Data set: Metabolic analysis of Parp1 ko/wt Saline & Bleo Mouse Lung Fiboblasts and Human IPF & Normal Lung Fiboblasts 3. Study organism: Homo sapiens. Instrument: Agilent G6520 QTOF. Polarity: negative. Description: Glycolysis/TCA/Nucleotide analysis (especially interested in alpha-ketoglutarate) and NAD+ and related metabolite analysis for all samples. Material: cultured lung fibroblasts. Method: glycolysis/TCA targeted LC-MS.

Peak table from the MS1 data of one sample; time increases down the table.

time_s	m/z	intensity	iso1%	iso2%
1253	325.014	7.6e2	-	-
1254	261.059	1.3e3	-	-
1254	119.135	1.0e3	-	-
1254	755.983	9.3e2	-	-
1254	174.987	8.8e2	-	-
1254	515.945	8.5e2	-	-
1254	312.906	7.3e2	-	-
1255	270.931	1.0e3	-	-
1255	856.980	6.8e2	-	-
1255	274.050	6.7e2	-	-
1255	235.180	6.6e2	-	-
1256	134.890	1.2e3	-	-
1257	194.903	8.1e2	-	-
1258	479.967	1.5e3	-	-
1259	256.235	1.3e3	-	-
1259	150.942	7.3e2	-	-
1260	261.056	1.2e3	-	-
1260	487.283	9.5e2	48	-
1260	310.897	6.7e2	-	-
1260	463.995	6.3e2	-	-
1260	250.980	6.1e2	-	-
1261	325.019	9.2e2	-	-
1262	248.972	1.3e3	-	-
1263	233.923	1.0e3	-	-
1264	256.237	1.2e3	-	-
1264	92.927	6.5e2	-	-
1265	116.968	1.3e3	-	-
1265	116.070	5.8e2	-	-
1266	234.924	8.9e2	-	-
1267	192.956	1.4e3	-	-
1267	470.257	6.8e2	-	-
1268	270.934	9.9e2	-	-
1268	152.938	9.6e2	-	-
1268	284.845	7.8e2	-	-
1268	292.887	7.2e2	-	-
1270	168.912	1.1e3	-	-
1271	192.901	1.1e3	-	-
1271	197.041	9.6e2	-	-
1271	489.273	5.7e2	-	-
1272	292.892	8.2e2	-	-
1272	257.926	5.9e2	-	-
1272	882.020	5.6e2	-	-
1273	94.980	1.1e3	-	-
1273	744.081	8.5e2	-	-
1273	371.535	8.5e2	-	-
1273	176.046	7.0e2	-	-
1273	263.049	5.8e2	-	-
1273	235.182	5.7e2	-	-
1274	248.044	7.0e2	-	-
1274	227.200	6.1e2	-	-
1274	782.029	6.0e2	-	-
1275	209.934	7.8e2	-	-
1275	287.913	7.4e2	-	-
1275	112.895	6.5e2	-	-
1275	250.975	5.9e2	-	-
1276	241.214	7.2e2	-	-
1277	193.051	9.3e2	-	-
1277	981.669	6.1e2	-	-
1277	235.178	6.0e2	-	-
1278	248.043	8.3e2	-	-
1278	156.944	7.4e2	-	-
1279	274.052	7.8e2	-	-
1280	257.925	8.0e2	-	-
1281	332.912	5.7e2	-	-
1281	557.885	5.6e2	-	-
1282	248.883	9.7e2	-	-
1282	325.016	8.8e2	-	-
1283	503.956	1.2e3	-	-
1283	241.218	9.8e2	-	-
1283	230.914	6.4e2	-	-
1284	248.970	1.4e3	-	-
1284	197.038	8.0e2	-	-
1284	310.899	7.1e2	-	-
1284	314.903	6.5e2	-	-
1284	345.089	6.2e2	-	-
1285	132.866	1.3e3	-	-
1285	209.936	9.0e2	-	-
1286	281.246	9.4e2	-	-
1286	248.041	6.8e2	-	-
1286	470.252	6.7e2	-	-
1286	314.909	5.7e2	-	-
1287	234.921	9.9e2	-	-
1287	192.903	9.0e2	-	-
1288	248.973	1.4e3	-	-
1288	248.885	9.5e2	-	-
1289	115.074	7.4e2	-	-
1289	1010.022	6.6e2	-	-
1289	989.022	6.3e2	-	-
1290	984.003	1.1e3	-	-
1290	233.922	1.1e3	-	-
1290	292.890	9.3e2	-	-
1290	193.053	9.1e2	-	-
1290	171.100	5.7e2	-	-
1291	241.216	8.0e2	-	-
1291	132.869	5.9e2	-	-
1291	299.005	5.6e2	-	-
1294	209.932	1.1e3	-	-
1294	150.944	6.1e2	-	-
1294	287.910	5.8e2	-	-
1295	192.955	1.2e3	-	-
1295	1005.970	7.4e2	-	-
1295	168.910	6.8e2	-	-
1295	259.920	6.4e2	-	-
1296	121.031	6.5e2	-	-
1296	958.237	5.7e2	-	-
1297	522.914	1.2e3	-	-
1297	197.041	8.8e2	-	-
1298	542.901	1.3e3	-	-
1298	270.933	9.4e2	-	-
1298	248.879	7.3e2	-	-
1298	882.015	5.9e2	-	-
1299	208.070	9.9e2	-	-
1300	194.906	1.4e3	-	-
1300	617.869	7.8e2	-	-
1301	256.235	1.2e3	-	-
1301	882.027	6.2e2	-	-
1301	909.053	6.0e2	-	-
1301	227.201	5.7e2	-	-
1302	978.976	7.1e2	-	-
1303	587.976	8.5e2	-	-
1303	403.999	8.0e2	-	-
1303	981.796	6.9e2	-	-
1304	440.946	9.3e2	-	-
1304	535.949	8.3e2	-	-
1304	121.032	7.4e2	-	-
1304	567.924	6.2e2	-	-
1305	516.018	1.3e3	-	-
1305	408.008	8.9e2	-	-
1305	601.897	5.6e2	-	-
1306	655.830	1.1e3	-	-
1306	192.958	1.0e3	-	-
1306	294.995	7.1e2	-	-
1306	171.137	6.2e2	-	-
1307	158.925	1.5e3	-	-
1307	197.038	1.1e3	-	-
1307	134.046	7.5e2	-	-
1307	566.938	5.8e2	-	-
1307	305.024	5.8e2	-	-
1308	272.884	1.0e3	-	-
1308	587.968	8.3e2	-	-
1308	1012.979	6.6e2	-	-
1308	516.970	5.9e2	-	-
1309	197.041	1.0e3	-	-
1309	639.857	9.6e2	-	-
1309	346.053	9.2e2	-	-
1309	270.937	8.8e2	-	-
1309	320.061	7.1e2	-	-
1309	524.953	6.6e2	-	-
1309	1034.988	6.0e2	-	-
1309	281.250	5.8e2	-	-
1310	130.086	8.6e2	-	-
1310	619.872	7.9e2	-	-
1310	428.023	5.9e2	-	-
1310	549.952	5.7e2	-	-
1311	984.013	1.0e3	-	-
1311	143.108	7.7e2	-	-
1311	463.975	6.9e2	-	-
1311	229.011	6.2e2	-	-
1311	989.021	5.9e2	-	-
1312	448.002	1.1e3	-	-
1312	603.924	1.0e3	-	-
1312	583.900	8.2e2	-	-
1313	285.099	1.1e3	-	-
1313	617.873	9.7e2	-	-
1315	192.956	1.1e3	-	-
1316	192.902	9.5e2	-	-
1319	119.135	1.0e3	-	-
1319	171.101	5.8e2	-	-
1320	234.921	1.1e3	-	-
1321	209.934	9.8e2	-	-
1321	332.916	7.4e2	-	-
1322	312.906	1.2e3	-	-
1323	246.889	1.4e3	-	-
1323	1080.008	7.2e2	-	-
1323	310.901	7.0e2	-	-
1323	208.072	6.9e2	-	-
1324	256.233	1.0e3	-	-
1324	270.884	6.8e2	-	-
1324	248.042	6.0e2	-	-
1324	274.053	5.8e2	-	-
1325	325.016	7.9e2	-	-
1326	335.900	6.0e2	-	-
1326	230.912	5.5e2	-	-
1326	208.068	5.5e2	-	-
1327	248.971	1.2e3	-	-
1327	856.975	7.1e2	-	-
1328	388.947	6.6e2	-	-
1329	261.059	9.9e2	-	-
1329	170.833	7.0e2	-	-
1329	230.916	6.4e2	-	-
1331	1042.040	1.1e3	-	-
1331	968.000	1.0e3	-	-
1331	156.946	9.3e2	-	-
1332	260.917	5.7e2	-	-
1333	152.937	7.0e2	-	-
1334	270.932	1.3e3	-	-
1334	259.919	7.6e2	-	-
1334	331.913	5.6e2	-	-
1335	256.235	1.2e3	-	-
1335	192.954	8.7e2	-	-
